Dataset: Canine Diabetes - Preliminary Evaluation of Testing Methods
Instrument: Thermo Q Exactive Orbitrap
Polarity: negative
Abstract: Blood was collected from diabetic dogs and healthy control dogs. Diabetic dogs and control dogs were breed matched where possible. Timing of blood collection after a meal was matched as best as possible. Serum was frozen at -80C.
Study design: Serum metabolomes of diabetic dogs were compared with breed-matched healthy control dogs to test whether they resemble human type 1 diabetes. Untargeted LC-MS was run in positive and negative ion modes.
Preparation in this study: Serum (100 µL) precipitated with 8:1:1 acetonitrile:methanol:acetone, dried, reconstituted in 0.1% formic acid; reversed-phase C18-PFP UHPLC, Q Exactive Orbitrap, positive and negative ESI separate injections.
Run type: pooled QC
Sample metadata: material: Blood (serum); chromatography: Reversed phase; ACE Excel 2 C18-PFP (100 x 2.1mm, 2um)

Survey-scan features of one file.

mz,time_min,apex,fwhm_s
199.0375,17.02,7.4e4,2
190.0371,17.02,7.0e4,1
177.0783,17.02,6.1e4,2
193.9424,17.02,6.0e4,1
201.0658,17.02,5.5e4,1
188.0577,17.02,4.6e5,2
186.0784,17.02,3.5e5,2
135.0438,17.02,3.4e5,2
211.0736,17.02,3.4e5,2
80.0248,17.02,2.6e5,1
209.0581,17.02,2.4e5,3
121.0157,17.02,2.3e5,3
184.0512,17.02,1.8e5,3
185.0715,17.02,1.8e5,2
146.0599,17.02,1.7e5,2
187.0502,17.02,1.4e5,2
173.0351,17.02,1.4e5,2
198.0666,17.02,1.3e5,2
202.0734,17.02,1.3e5,2
148.0276,17.02,1.2e5,4
190.0735,17.02,1.2e5,1
227.0685,17.02,9.7e4,2
224.0692,17.02,8.4e4,2
222.0536,17.02,7.6e4,3
164.0578,17.02,7.4e4,2
191.0574,17.02,6.2e4,2
153.0331,17.02,5.7e4,2
192.0530,17.02,5.6e4,1
138.0309,17.02,3.1e5,2
199.0737,17.02,3.0e5,2
174.0785,17.02,2.9e5,2
157.0400,17.02,2.9e5,3
148.0394,17.02,2.7e5,2
173.0715,17.02,2.5e5,2
198.0784,17.02,1.9e5,2
200.0578,17.02,1.8e5,2
162.0553,17.02,1.8e5,2
164.0341,17.02,1.5e5,2
179.0573,17.02,1.4e5,2
213.0893,17.02,1.3e5,2
210.0661,17.02,1.3e5,3
187.0740,17.02,1.1e5,2
212.0812,17.02,8.5e4,1
200.0819,17.02,7.6e4,1
226.0848,17.02,6.7e4,1
250.0848,17.02,6.4e4,1
111.0330,17.02,6.2e4,2
173.0830,17.02,5.9e4,2
97.0040,17.03,4.4e5,2
97.0404,17.03,2.5e5,3
84.0216,17.03,1.7e5,2
88.0062,17.03,1.7e5,1
223.0737,17.03,1.7e5,3
136.0391,17.03,1.2e5,2
151.0626,17.03,1.2e5,2
189.0659,17.03,6.1e4,1
183.0553,17.03,3.7e5,4
171.0561,17.03,3.3e5,2
236.0689,17.03,8.2e4,2
112.9992,17.03,7.5e4,2
100.0231,17.03,5.8e4,2
111.0199,17.03,4.1e5,7
125.0356,17.03,2.6e5,6
98.0119,17.03,1.6e5,2
109.0236,17.03,1.1e5,4
189.0419,17.03,9.8e4,3
186.0665,17.03,6.3e4,3
171.0494,17.03,5.7e4,2
123.0201,17.04,4.0e5,9
164.0465,17.04,1.4e5,4
187.0625,17.04,1.3e5,3
196.0507,17.04,1.1e5,3
163.0388,17.04,7.0e4,4
199.0501,17.04,6.2e4,1
196.0629,17.04,4.5e5,4
109.0042,17.04,4.4e5,6
143.0487,17.04,4.4e5,4
173.0468,17.04,4.2e5,3
171.0314,17.04,3.9e5,2
156.0447,17.04,3.8e5,4
171.0675,17.04,3.5e5,4
121.0406,17.04,3.4e5,4
192.0317,17.04,3.1e5,2
153.0208,17.04,3.0e5,2
157.0156,17.04,2.9e5,2
170.0363,17.04,2.9e5,2
157.0284,17.04,2.8e5,2
185.0469,17.04,2.7e5,2
183.0312,17.04,2.6e5,2
206.0472,17.04,2.6e5,2
160.0519,17.04,2.5e5,2
152.0128,17.04,2.4e5,3
135.0201,17.04,2.3e5,2
195.0425,17.04,2.2e5,3
171.0436,17.04,2.2e5,3
169.0158,17.04,2.1e5,2
207.0425,17.04,2.0e5,2
193.0395,17.04,2.0e5,2
169.0283,17.04,2.0e5,2
167.0247,17.04,1.8e5,2
